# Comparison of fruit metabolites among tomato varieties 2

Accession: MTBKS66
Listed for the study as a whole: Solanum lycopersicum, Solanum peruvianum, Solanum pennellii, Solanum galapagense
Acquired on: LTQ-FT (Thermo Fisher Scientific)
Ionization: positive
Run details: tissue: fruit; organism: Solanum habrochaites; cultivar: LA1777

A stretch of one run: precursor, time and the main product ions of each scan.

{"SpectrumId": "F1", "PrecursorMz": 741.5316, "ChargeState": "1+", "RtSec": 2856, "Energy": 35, "productMz": [599.783, 600.442], "rel_int": [22, 100]}

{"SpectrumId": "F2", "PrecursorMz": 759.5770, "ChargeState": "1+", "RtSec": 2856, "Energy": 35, "productMz": [479.396, 496.162, 497.452, 502.443, 503.380, 521.377, 596.168, 598.019, 599.514, 631.656, 698.024, 727.220, 737.263, 740.206], "rel_int": [100, 52, 24, 24, 59, 42, 26, 70, 44, 34, 30, 23, 27, 31]}

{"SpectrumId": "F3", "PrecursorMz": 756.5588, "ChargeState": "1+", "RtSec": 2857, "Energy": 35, "productMz": [317.149, 398.148, 478.279, 496.389, 500.450, 611.850, 615.770, 664.498, 694.233, 710.422, 725.270, 738.422, 740.349, 741.357], "rel_int": [20, 15, 51, 99, 100, 13, 34, 38, 24, 13, 13, 24, 42, 16]}

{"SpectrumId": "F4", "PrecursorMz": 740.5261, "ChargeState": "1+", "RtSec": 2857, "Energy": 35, "productMz": [599.390], "rel_int": [100]}

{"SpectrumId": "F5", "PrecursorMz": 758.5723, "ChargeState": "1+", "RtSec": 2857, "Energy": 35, "productMz": [291.876, 360.271, 429.410, 442.219, 478.372, 496.453, 500.217, 502.465, 520.026, 553.621, 575.987, 700.464, 739.246, 741.579], "rel_int": [7, 8, 10, 7, 53, 100, 20, 33, 8, 18, 14, 10, 7, 28]}

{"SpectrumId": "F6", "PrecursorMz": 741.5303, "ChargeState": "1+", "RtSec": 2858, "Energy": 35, "productMz": [599.882, 600.485], "rel_int": [33, 100]}

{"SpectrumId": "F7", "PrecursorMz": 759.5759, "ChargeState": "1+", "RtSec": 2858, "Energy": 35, "productMz": [350.227, 455.391, 462.544, 478.434, 493.464, 495.896, 496.502, 497.410, 500.243, 502.336, 503.358, 599.439, 619.860, 735.439], "rel_int": [24, 42, 26, 29, 45, 22, 67, 26, 46, 100, 35, 36, 27, 16]}

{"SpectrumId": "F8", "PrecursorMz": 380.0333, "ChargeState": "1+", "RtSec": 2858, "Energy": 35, "productMz": [311.946], "rel_int": [100]}

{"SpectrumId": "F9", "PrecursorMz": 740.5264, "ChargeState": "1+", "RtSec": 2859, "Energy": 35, "productMz": [599.367], "rel_int": [100]}

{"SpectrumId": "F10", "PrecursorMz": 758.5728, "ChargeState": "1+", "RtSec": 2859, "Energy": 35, "productMz": [262.840, 281.112, 319.195, 394.238, 478.768, 496.288, 502.291, 520.869, 573.702, 575.356, 599.249, 603.721, 617.266, 723.229], "rel_int": [30, 27, 27, 15, 53, 100, 79, 17, 37, 50, 22, 9, 21, 10]}

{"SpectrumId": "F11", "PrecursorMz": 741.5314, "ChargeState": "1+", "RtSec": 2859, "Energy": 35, "productMz": [600.319], "rel_int": [100]}

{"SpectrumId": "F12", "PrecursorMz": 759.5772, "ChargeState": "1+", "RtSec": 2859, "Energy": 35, "productMz": [373.296, 478.342, 479.386, 496.446, 497.174, 501.928, 525.163, 575.383, 599.221, 599.828, 607.398, 675.446, 701.509, 712.695], "rel_int": [28, 100, 61, 51, 38, 92, 73, 42, 27, 52, 31, 32, 54, 29]}

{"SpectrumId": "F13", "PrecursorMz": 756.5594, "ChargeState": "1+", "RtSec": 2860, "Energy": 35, "productMz": [478.483, 496.264, 500.349, 501.443, 518.069, 520.671, 573.386, 590.417, 599.892, 609.534, 615.587, 656.340, 695.498, 738.627], "rel_int": [80, 100, 74, 32, 35, 15, 27, 26, 71, 14, 67, 22, 19, 36]}

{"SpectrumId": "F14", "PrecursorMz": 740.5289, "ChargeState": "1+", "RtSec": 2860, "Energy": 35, "productMz": [599.355], "rel_int": [100]}

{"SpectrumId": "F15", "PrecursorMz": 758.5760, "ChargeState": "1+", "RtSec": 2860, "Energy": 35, "productMz": [319.244, 341.050, 363.882, 465.433, 478.311, 496.368, 497.234, 500.506, 501.565, 502.329, 503.477, 537.497, 617.563, 621.328], "rel_int": [25, 17, 14, 15, 54, 66, 16, 13, 57, 100, 14, 17, 17, 22]}

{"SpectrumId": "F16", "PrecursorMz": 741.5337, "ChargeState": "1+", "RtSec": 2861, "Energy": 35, "productMz": [599.643, 600.424], "rel_int": [17, 100]}

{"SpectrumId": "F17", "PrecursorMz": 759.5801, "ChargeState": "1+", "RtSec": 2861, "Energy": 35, "productMz": [368.975, 415.225, 455.283, 472.368, 478.343, 479.366, 496.435, 497.278, 502.563, 503.371, 520.360, 596.239, 680.477, 740.438], "rel_int": [13, 8, 28, 16, 37, 28, 57, 13, 100, 24, 24, 31, 8, 23]}

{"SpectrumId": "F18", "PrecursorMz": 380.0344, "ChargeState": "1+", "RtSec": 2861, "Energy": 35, "productMz": [311.994], "rel_int": [100]}

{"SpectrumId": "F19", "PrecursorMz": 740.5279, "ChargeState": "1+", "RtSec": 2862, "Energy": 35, "productMz": [599.384], "rel_int": [100]}

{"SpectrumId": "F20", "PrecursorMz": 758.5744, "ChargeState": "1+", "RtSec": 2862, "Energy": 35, "productMz": [419.140, 478.400, 479.472, 496.288, 501.048, 502.486, 535.235, 574.610, 575.834, 591.078, 691.499, 695.130, 708.489, 720.850], "rel_int": [16, 99, 9, 100, 9, 83, 7, 7, 10, 16, 11, 23, 7, 7]}

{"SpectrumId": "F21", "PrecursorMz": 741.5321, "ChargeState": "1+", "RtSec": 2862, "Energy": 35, "productMz": [599.609, 600.461], "rel_int": [24, 100]}

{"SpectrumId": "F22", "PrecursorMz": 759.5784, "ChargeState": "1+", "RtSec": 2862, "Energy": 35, "productMz": [249.188, 268.074, 478.479, 479.257, 496.498, 497.281, 502.466, 503.459, 576.519, 630.514, 703.967, 723.436, 737.456, 741.171], "rel_int": [51, 33, 48, 48, 93, 39, 100, 92, 48, 43, 32, 57, 52, 57]}

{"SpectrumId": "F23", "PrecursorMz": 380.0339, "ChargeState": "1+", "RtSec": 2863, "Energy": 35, "productMz": [311.973], "rel_int": [100]}

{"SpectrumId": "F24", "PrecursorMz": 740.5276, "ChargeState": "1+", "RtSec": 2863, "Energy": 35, "productMz": [599.419], "rel_int": [100]}

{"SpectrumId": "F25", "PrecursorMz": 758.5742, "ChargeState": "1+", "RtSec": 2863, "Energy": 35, "productMz": [264.242, 281.111, 325.085, 419.063, 421.846, 478.766, 495.665, 496.393, 502.325, 503.036, 520.314, 554.251, 573.481, 740.960], "rel_int": [12, 10, 7, 8, 9, 6, 34, 59, 100, 18, 19, 14, 41, 6]}

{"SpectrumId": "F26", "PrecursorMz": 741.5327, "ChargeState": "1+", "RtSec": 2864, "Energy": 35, "productMz": [599.480, 600.425], "rel_int": [11, 100]}

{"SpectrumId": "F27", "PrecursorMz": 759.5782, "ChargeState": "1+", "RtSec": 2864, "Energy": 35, "productMz": [430.039, 455.110, 472.651, 479.308, 496.559, 497.517, 502.326, 503.473, 576.663, 599.340, 619.374, 630.924, 638.845, 735.192], "rel_int": [20, 17, 15, 17, 97, 27, 55, 51, 44, 100, 40, 25, 18, 30]}

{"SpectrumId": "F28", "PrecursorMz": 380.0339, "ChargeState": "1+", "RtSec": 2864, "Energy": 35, "productMz": [311.933], "rel_int": [100]}

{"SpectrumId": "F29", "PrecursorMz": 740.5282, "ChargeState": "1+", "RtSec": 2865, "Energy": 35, "productMz": [599.356], "rel_int": [100]}

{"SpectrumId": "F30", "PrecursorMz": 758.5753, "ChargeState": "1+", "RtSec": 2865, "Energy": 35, "productMz": [371.310, 443.469, 476.410, 478.422, 496.371, 496.981, 500.374, 502.224, 503.354, 573.456, 575.746, 659.830, 737.987, 741.250], "rel_int": [10, 4, 6, 29, 76, 21, 52, 100, 16, 8, 15, 3, 4, 55]}

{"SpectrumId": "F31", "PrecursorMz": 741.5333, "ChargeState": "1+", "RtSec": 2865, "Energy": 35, "productMz": [599.645, 600.467], "rel_int": [29, 100]}

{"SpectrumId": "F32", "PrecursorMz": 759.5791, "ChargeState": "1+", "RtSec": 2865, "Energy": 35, "productMz": [325.022, 438.158, 455.355, 478.465, 479.455, 496.469, 497.317, 502.465, 503.368, 599.505, 638.797, 677.998, 715.252, 737.752], "rel_int": [20, 34, 21, 87, 83, 92, 24, 86, 100, 80, 36, 20, 19, 40]}

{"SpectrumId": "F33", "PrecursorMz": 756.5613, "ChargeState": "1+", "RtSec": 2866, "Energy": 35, "productMz": [460.447, 465.506, 476.184, 478.426, 496.213, 500.340, 501.450, 518.383, 601.555, 614.742, 615.422, 628.153, 681.045, 738.208], "rel_int": [16, 15, 9, 41, 32, 100, 17, 10, 21, 18, 36, 19, 17, 10]}

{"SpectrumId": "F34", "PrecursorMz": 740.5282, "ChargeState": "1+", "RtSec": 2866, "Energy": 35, "productMz": [599.417], "rel_int": [100]}

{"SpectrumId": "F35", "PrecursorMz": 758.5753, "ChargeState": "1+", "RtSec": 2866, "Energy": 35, "productMz": [281.099, 397.442, 478.359, 479.289, 496.339, 497.396, 502.500, 503.542, 520.218, 532.567, 573.725, 629.552, 630.192, 740.354], "rel_int": [20, 13, 26, 13, 48, 22, 100, 11, 41, 27, 45, 29, 13, 19]}

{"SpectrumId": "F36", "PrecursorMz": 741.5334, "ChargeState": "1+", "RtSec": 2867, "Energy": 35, "productMz": [599.581, 600.424], "rel_int": [15, 100]}

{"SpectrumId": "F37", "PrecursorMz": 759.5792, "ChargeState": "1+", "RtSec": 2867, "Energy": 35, "productMz": [430.014, 438.477, 464.894, 465.756, 478.405, 479.261, 496.237, 497.492, 502.469, 503.411, 596.118, 599.494, 639.049, 739.827], "rel_int": [43, 28, 38, 20, 17, 43, 84, 27, 42, 57, 33, 100, 24, 21]}

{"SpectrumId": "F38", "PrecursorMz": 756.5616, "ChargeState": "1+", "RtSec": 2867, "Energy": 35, "productMz": [317.165, 419.786, 440.927, 478.518, 493.980, 496.146, 496.894, 500.410, 531.446, 549.341, 615.458, 629.032, 738.188, 739.269], "rel_int": [43, 35, 36, 69, 32, 98, 28, 100, 34, 66, 93, 59, 48, 27]}

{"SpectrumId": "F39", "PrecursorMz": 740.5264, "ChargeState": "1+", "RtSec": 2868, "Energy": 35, "productMz": [599.378], "rel_int": [100]}

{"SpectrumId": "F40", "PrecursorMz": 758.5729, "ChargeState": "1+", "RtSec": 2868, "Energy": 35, "productMz": [281.182, 327.127, 337.386, 478.430, 479.171, 496.376, 500.319, 502.565, 573.334, 575.448, 576.659, 578.544, 582.956, 740.456], "rel_int": [17, 16, 7, 36, 8, 93, 18, 100, 33, 45, 11, 10, 19, 18]}

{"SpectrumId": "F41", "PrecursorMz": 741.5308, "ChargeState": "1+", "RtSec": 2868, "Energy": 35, "productMz": [599.538, 600.543], "rel_int": [14, 100]}

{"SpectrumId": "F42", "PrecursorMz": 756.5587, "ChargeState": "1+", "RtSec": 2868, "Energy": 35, "productMz": [247.261, 283.316, 320.249, 398.326, 478.507, 496.354, 500.014, 500.795, 502.288, 573.199, 615.452, 698.599, 738.171, 740.672], "rel_int": [22, 15, 12, 16, 71, 100, 82, 26, 29, 61, 100, 31, 20, 36]}

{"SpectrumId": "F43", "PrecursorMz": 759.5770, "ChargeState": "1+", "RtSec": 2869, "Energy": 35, "productMz": [281.155, 455.289, 478.157, 496.558, 497.318, 502.433, 503.343, 535.204, 597.452, 599.391, 638.880, 698.046, 715.375, 738.193], "rel_int": [38, 31, 21, 67, 100, 50, 80, 23, 19, 75, 25, 20, 24, 34]}

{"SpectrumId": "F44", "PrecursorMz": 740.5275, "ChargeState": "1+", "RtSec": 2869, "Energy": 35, "productMz": [599.402], "rel_int": [100]}

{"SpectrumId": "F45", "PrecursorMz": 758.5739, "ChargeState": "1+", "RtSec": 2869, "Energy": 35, "productMz": [281.277, 344.974, 429.144, 478.226, 485.410, 496.557, 497.428, 502.303, 520.252, 530.352, 573.150, 575.593, 660.561], "rel_int": [12, 11, 6, 29, 5, 31, 3, 100, 9, 7, 11, 4, 7]}

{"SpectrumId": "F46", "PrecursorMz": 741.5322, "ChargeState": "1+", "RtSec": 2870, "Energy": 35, "productMz": [599.922, 600.572], "rel_int": [29, 100]}

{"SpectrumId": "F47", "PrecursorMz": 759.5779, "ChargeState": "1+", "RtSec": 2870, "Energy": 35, "productMz": [372.039, 465.311, 478.562, 496.487, 497.287, 502.424, 503.708, 543.310, 553.205, 596.425, 599.125, 713.857, 735.239, 740.332], "rel_int": [33, 37, 20, 60, 80, 63, 55, 21, 74, 41, 100, 20, 91, 23]}

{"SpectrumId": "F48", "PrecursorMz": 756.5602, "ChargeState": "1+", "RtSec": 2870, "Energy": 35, "productMz": [298.226, 478.548, 496.367, 499.950, 500.694, 503.337, 509.135, 591.526, 600.475, 615.341, 617.504, 726.290, 738.564, 740.435], "rel_int": [22, 60, 86, 22, 24, 27, 21, 22, 21, 74, 53, 21, 77, 100]}

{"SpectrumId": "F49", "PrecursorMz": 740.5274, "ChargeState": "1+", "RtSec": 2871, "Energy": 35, "productMz": [599.415], "rel_int": [100]}

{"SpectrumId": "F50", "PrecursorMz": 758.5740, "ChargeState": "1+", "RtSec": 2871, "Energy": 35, "productMz": [236.053, 319.306, 325.306, 341.191, 443.400, 478.482, 496.379, 497.413, 502.498, 575.560, 617.276, 670.398, 715.040, 731.887], "rel_int": [14, 14, 14, 14, 17, 64, 51, 21, 100, 35, 25, 17, 15, 36]}

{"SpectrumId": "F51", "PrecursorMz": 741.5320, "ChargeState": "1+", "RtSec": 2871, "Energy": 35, "productMz": [600.367], "rel_int": [100]}

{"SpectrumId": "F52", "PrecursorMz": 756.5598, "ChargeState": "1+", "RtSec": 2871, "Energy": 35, "productMz": [478.549, 494.289, 496.599, 500.276, 502.395, 545.448, 590.348, 599.944, 615.556, 644.332, 654.258, 681.948, 696.616, 740.781], "rel_int": [100, 11, 43, 89, 14, 9, 11, 20, 19, 18, 8, 19, 14, 9]}

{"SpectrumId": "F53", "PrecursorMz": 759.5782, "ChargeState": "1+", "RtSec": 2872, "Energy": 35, "productMz": [430.077, 455.492, 465.502, 478.542, 496.477, 497.465, 498.269, 525.449, 535.515, 599.429, 600.391, 618.933, 737.954, 741.441], "rel_int": [18, 20, 42, 48, 52, 24, 21, 21, 17, 100, 33, 15, 84, 29]}

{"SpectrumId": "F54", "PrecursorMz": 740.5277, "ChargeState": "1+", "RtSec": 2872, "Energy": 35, "productMz": [599.350], "rel_int": [100]}

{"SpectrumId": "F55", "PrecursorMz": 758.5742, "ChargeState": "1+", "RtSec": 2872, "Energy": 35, "productMz": [326.925, 341.159, 459.800, 478.470, 480.473, 496.339, 502.319, 520.328, 561.689, 596.561, 614.205, 717.574, 726.020, 739.588], "rel_int": [27, 19, 12, 63, 14, 100, 44, 11, 25, 39, 21, 22, 35, 12]}

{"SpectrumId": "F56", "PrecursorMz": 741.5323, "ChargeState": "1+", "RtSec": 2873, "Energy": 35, "productMz": [599.687, 600.479], "rel_int": [22, 100]}

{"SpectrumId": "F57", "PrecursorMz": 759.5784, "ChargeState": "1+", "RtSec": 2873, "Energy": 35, "productMz": [281.078, 435.994, 455.370, 477.538, 478.269, 496.225, 497.245, 503.298, 520.162, 576.383, 599.384, 639.241, 698.017, 735.169], "rel_int": [18, 14, 38, 14, 24, 53, 14, 100, 17, 16, 45, 14, 13, 20]}

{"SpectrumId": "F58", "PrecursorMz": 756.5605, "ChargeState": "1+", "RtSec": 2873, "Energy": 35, "productMz": [396.048, 423.339, 476.710, 478.514, 493.801, 496.372, 500.659, 573.514, 615.413, 628.640, 692.491, 697.673, 739.548, 740.533], "rel_int": [13, 12, 14, 50, 12, 100, 42, 32, 57, 15, 21, 13, 16, 17]}

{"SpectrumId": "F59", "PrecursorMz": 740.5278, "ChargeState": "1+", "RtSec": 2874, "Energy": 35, "productMz": [599.374], "rel_int": [100]}

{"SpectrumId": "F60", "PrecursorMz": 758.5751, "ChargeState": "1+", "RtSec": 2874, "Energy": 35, "productMz": [311.007, 414.885, 419.232, 422.127, 465.511, 478.460, 496.365, 502.371, 573.423, 575.319, 586.473, 593.064, 599.249, 617.182], "rel_int": [10, 16, 38, 14, 10, 100, 61, 91, 40, 8, 21, 43, 15, 81]}

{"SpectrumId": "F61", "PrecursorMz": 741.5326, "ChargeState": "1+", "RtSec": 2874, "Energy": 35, "productMz": [600.350], "rel_int": [100]}

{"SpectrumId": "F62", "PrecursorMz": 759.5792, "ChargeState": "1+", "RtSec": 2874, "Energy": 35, "productMz": [326.784, 464.992, 472.389, 478.472, 479.474, 496.422, 497.426, 502.292, 503.453, 575.373, 576.553, 599.523, 677.735, 741.414], "rel_int": [20, 22, 14, 36, 35, 100, 20, 65, 14, 15, 20, 68, 38, 19]}

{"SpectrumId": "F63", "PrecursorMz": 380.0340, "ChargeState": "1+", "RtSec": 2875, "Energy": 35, "productMz": [311.938], "rel_int": [100]}

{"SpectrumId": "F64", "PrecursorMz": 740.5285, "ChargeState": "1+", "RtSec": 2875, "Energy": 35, "productMz": [599.393], "rel_int": [100]}

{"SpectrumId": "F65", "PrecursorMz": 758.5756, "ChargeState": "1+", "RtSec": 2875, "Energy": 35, "productMz": [280.804, 302.238, 413.099, 414.156, 429.062, 439.320, 469.511, 478.363, 496.348, 502.444, 575.179, 616.382, 634.117, 699.476], "rel_int": [22, 4, 7, 4, 5, 5, 9, 52, 100, 55, 7, 10, 13, 6]}

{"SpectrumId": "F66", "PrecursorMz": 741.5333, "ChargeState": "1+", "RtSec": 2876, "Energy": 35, "productMz": [600.374], "rel_int": [100]}

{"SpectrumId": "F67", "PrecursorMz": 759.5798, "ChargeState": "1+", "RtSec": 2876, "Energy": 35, "productMz": [478.403, 479.254, 496.464, 497.280, 500.327, 502.347, 503.529, 575.742, 597.126, 599.329, 618.761, 639.259, 735.084, 741.305], "rel_int": [39, 29, 81, 20, 23, 53, 40, 23, 27, 100, 40, 17, 22, 20]}

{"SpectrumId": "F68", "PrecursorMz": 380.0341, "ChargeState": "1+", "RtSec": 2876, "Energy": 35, "productMz": [311.932], "rel_int": [100]}

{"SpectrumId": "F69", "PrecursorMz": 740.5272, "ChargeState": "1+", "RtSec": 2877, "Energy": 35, "productMz": [599.461], "rel_int": [100]}

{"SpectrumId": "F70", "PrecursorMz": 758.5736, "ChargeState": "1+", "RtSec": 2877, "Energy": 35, "productMz": [324.691, 381.397, 478.496, 496.380, 500.281, 502.501, 558.935, 562.557, 573.443, 575.519, 617.261, 621.406, 739.729], "rel_int": [12, 10, 33, 100, 42, 68, 14, 34, 15, 83, 60, 7, 17]}

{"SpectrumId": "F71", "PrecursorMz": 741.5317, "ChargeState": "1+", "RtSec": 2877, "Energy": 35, "productMz": [599.754, 600.475], "rel_int": [16, 100]}

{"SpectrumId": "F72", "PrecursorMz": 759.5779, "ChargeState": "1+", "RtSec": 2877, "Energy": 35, "productMz": [326.078, 455.127, 478.411, 488.391, 496.483, 497.254, 500.948, 502.434, 503.177, 575.509, 599.393, 713.925, 735.026, 740.493], "rel_int": [19, 67, 34, 30, 35, 46, 42, 43, 100, 24, 88, 28, 36, 20]}

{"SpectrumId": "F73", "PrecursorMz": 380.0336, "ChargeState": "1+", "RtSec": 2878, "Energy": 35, "productMz": [311.957], "rel_int": [100]}

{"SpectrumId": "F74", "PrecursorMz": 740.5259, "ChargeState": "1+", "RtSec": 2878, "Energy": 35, "productMz": [599.387], "rel_int": [100]}

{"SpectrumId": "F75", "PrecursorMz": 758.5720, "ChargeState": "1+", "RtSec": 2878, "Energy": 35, "productMz": [466.091, 477.333, 478.411, 496.487, 500.403, 502.430, 520.288, 536.340, 573.739, 575.374, 617.418, 634.161, 648.831, 685.384], "rel_int": [17, 14, 100, 23, 16, 43, 44, 12, 24, 23, 12, 33, 18, 15]}

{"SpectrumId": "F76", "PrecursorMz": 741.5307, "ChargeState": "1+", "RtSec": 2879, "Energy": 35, "productMz": [599.880, 600.567], "rel_int": [29, 100]}

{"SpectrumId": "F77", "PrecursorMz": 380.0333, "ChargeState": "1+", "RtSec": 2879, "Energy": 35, "productMz": [311.937], "rel_int": [100]}

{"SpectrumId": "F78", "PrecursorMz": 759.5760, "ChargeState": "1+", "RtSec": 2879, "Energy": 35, "productMz": [478.238, 479.198, 496.362, 503.172, 511.226, 520.466, 540.503, 576.673, 599.185, 599.873, 633.727, 637.137, 699.201, 740.209], "rel_int": [23, 23, 24, 100, 15, 14, 13, 10, 40, 18, 10, 16, 10, 16]}

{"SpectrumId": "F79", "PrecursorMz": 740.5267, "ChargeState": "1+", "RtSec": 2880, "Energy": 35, "productMz": [599.368], "rel_int": [100]}

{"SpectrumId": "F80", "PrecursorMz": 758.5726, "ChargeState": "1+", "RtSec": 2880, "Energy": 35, "productMz": [419.311, 443.518, 478.454, 479.278, 493.702, 496.313, 502.373, 520.598, 575.215, 610.105, 627.223, 714.505], "rel_int": [7, 5, 35, 7, 21, 90, 100, 9, 10, 3, 8, 12]}

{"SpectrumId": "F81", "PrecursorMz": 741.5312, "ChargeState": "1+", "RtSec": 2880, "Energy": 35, "productMz": [599.572, 600.460], "rel_int": [14, 100]}

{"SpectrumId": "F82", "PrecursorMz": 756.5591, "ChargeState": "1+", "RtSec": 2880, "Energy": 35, "productMz": [276.923, 370.995, 413.201, 478.107, 496.407, 500.312, 518.321, 571.648, 573.409, 599.616, 601.570, 615.505, 616.802, 658.039], "rel_int": [17, 19, 13, 25, 79, 100, 33, 12, 10, 14, 10, 56, 12, 13]}

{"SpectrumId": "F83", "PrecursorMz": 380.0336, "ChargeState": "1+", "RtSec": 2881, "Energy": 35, "productMz": [311.981], "rel_int": [100]}

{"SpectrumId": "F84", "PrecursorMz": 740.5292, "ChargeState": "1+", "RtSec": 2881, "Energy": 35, "productMz": [599.389], "rel_int": [100]}

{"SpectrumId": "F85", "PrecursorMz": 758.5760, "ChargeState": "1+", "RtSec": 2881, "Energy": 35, "productMz": [281.056, 325.002, 478.489, 496.484, 501.433, 502.338, 503.241, 520.425, 521.549, 553.407, 573.151, 617.804, 740.384, 741.931], "rel_int": [22, 23, 68, 100, 31, 81, 15, 18, 13, 25, 14, 17, 13, 15]}

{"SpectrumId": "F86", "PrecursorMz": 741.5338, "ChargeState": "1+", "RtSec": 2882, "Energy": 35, "productMz": [599.739, 600.560], "rel_int": [20, 100]}

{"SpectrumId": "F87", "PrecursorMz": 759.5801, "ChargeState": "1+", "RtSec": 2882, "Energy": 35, "productMz": [317.315, 415.283, 466.190, 478.330, 496.278, 498.663, 502.295, 503.350, 576.484, 599.290, 599.921, 647.084, 735.064, 737.642], "rel_int": [15, 22, 13, 17, 100, 10, 78, 63, 13, 49, 22, 15, 15, 22]}

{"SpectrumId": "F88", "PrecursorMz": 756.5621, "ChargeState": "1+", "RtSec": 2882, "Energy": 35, "productMz": [317.310, 333.310, 338.217, 413.360, 476.495, 478.331, 479.574, 496.481, 500.304, 615.559, 655.495, 700.563, 738.490, 740.770], "rel_int": [28, 20, 31, 31, 47, 46, 17, 52, 84, 100, 16, 18, 36, 16]}

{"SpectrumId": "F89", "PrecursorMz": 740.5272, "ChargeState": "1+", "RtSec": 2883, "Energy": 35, "productMz": [599.405], "rel_int": [100]}

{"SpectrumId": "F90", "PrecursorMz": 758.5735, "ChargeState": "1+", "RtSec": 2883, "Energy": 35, "productMz": [249.025, 281.152, 429.281, 478.313, 496.375, 497.139, 501.042, 502.437, 523.311, 530.837, 575.909, 617.837, 631.656, 660.313], "rel_int": [9, 9, 8, 38, 47, 33, 13, 100, 7, 7, 13, 8, 20, 12]}

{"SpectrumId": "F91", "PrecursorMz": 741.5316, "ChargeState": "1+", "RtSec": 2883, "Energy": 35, "productMz": [599.503, 600.422], "rel_int": [10, 100]}
